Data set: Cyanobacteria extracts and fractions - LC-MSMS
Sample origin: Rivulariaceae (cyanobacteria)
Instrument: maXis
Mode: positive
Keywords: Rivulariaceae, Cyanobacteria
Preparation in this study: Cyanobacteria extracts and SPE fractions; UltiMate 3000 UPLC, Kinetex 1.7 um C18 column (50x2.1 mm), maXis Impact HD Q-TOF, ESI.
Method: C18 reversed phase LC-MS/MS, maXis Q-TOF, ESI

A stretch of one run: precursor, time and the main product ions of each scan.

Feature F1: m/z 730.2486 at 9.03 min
strong, 20-100%: 264.2530	320.3200
weak, 0-20%: 149.0175	225.0219	226.9342	252.2543	281.0359	282.2688	283.2697	292.2876	300.0516	308.3188	321.3212	322.3233	338.3308	355.0651	685.7080	696.7053	714.7103	715.7131	727.4056	727.4642	727.5347	728.4804	728.5628

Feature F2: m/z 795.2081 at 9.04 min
strong, 20-100%: 795.2080
weak, 0-20%: 149.0219	167.0324	184.0528	223.0471	224.0483	225.0293	226.9352	237.0643	282.0391	284.9983	287.9874	299.0115	299.0528	300.0467	301.0528	313.0656	355.0601	356.0631	357.0591	358.0615	359.0172	360.0202	361.0158	369.0766	370.0757	371.0828	373.0362	373.0948	385.1094	386.1140	429.0846	430.0911	431.0804	445.0977	569.3892

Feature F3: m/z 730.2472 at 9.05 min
strong, 20-100%: 264.2530	320.3174	321.3239
weak, 0-20%: 109.0732	158.9369	226.9317	236.2233	252.2526	259.0798	265.2581	282.2683	292.2879	299.0414	308.3192	309.3228	322.3276	338.3283	339.3302	355.0566	356.0650	359.0154	467.1034	667.2019	684.7096	686.4327	687.4359	714.7162	715.7232	727.5102	727.7152	728.0070	728.5254	728.5787

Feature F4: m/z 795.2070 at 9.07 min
strong, 20-100%: 795.2054
weak, 0-20%: 73.0113	149.0187	167.0311	223.0426	224.0450	225.0416	237.0640	269.9686	284.9928	295.0552	296.0558	299.0502	300.0129	300.0480	301.0147	301.0441	313.0628	343.0035	355.0636	356.0611	357.0557	358.0614	359.0201	360.0204	361.0160	369.0767	370.0771	371.0755	372.0765	373.0905	387.1104	431.0840	445.1000	446.1058	793.5056

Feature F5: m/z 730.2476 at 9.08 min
strong, 20-100%: 264.2544	320.3199
weak, 0-20%: 265.2525	282.2682	284.9957	292.2857	299.0481	308.3175	320.8561	321.3249	338.3300	355.0566	714.7126	715.7178	727.5230	728.5029

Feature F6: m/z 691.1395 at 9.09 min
strong, 20-100%: 691.1393
weak, 0-20%: 73.0104	223.0457	224.0458	225.0260	226.0279	227.0241	281.0377	282.0400	283.0349	284.0326	284.9975	285.9969	286.9934	297.0665	299.0489	300.0480	301.0481	302.0462	343.0074	355.0612	356.0612	357.0570	358.0611	359.0253	359.0574	360.0206	361.0160	371.0902	372.0986	373.0893	374.0837	430.0834	431.0820	432.0869

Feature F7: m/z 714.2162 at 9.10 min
strong, 20-100%: 223.0455	237.0621	284.9967	299.0497	355.0604	356.0630	357.0574	359.0178	371.0938	429.0826	711.1707
weak, 0-20%: 73.0102	91.0246	181.0521	207.0154	224.0461	225.0255	238.0596	239.0777	266.9884	281.0342	282.0363	286.0008	297.0684	300.0536	301.0465	303.0078	341.0076	360.0196	361.0178	372.0924	374.0743	430.0824	431.0831	445.1191	712.1647

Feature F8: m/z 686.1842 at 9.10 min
strong, 20-100%: 223.0457	225.0260	281.0373	284.9963	299.0497	300.0504	355.0606	356.0617	357.0591	429.0825
weak, 0-20%: 73.0107	207.0121	224.0461	226.0257	227.0194	266.9852	282.0394	283.0335	285.9959	286.9935	297.0687	298.0709	301.0476	303.0109	341.0089	358.0579	359.0185	360.0188	361.0188	371.0925	372.0933	373.0767	430.0837	431.0809

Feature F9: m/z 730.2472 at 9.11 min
strong, 20-100%: 264.2531	320.3193	321.3264	338.3308	714.7151
weak, 0-20%: 149.0198	167.0325	223.0415	236.2206	239.0791	252.2530	265.2537	281.0383	282.2698	292.2905	308.3217	339.3360	355.0596	356.0570	360.0209	361.0101	371.0871	474.9998	639.1050	686.4442	696.6955	697.7001	715.7009	727.1821	727.5090	727.5742	728.0172	728.5018	728.5809

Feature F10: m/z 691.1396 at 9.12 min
strong, 20-100%: 691.1388
weak, 0-20%: 167.0309	223.0461	224.0471	225.0273	226.0265	227.0255	266.9829	268.9845	281.0364	282.0365	283.0336	284.9965	285.9973	286.9948	297.0684	299.0497	300.0518	301.0469	302.0504	355.0605	356.0612	357.0577	358.0568	359.0190	359.0563	360.0150	361.0153	371.0914	372.0935	373.0894	375.0715	429.0799	430.0837	431.0796	432.0848

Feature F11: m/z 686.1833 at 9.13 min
strong, 20-100%: 223.0453	225.0255	281.0368	284.9972	299.0484	300.0509	355.0596	356.0616	359.0195
weak, 0-20%: 73.0110	91.0240	149.0194	167.0324	207.0133	224.0479	226.0256	227.0194	239.0758	266.9839	282.0393	285.9966	286.9915	297.0692	301.0490	341.0057	357.0591	358.0583	360.0202	361.0204	371.0919	372.0909	373.0758	374.0711	429.0828	430.0840	431.0829

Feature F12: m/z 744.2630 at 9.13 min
strong, 20-100%: 167.0314	221.0661	225.0235	237.0619	239.0739	299.0477	300.0463	355.0602	356.0635	359.0177	429.0832
weak, 0-20%: 149.0184	163.0366	181.0506	207.0132	223.0462	238.0653	281.0363	284.9951	301.0437	311.0869	341.0057	344.9621	357.0592	360.0190	361.0183	371.0919	415.0299	416.0236	430.0822	431.0749	467.0985	468.0944	541.1166	542.1155	543.1174
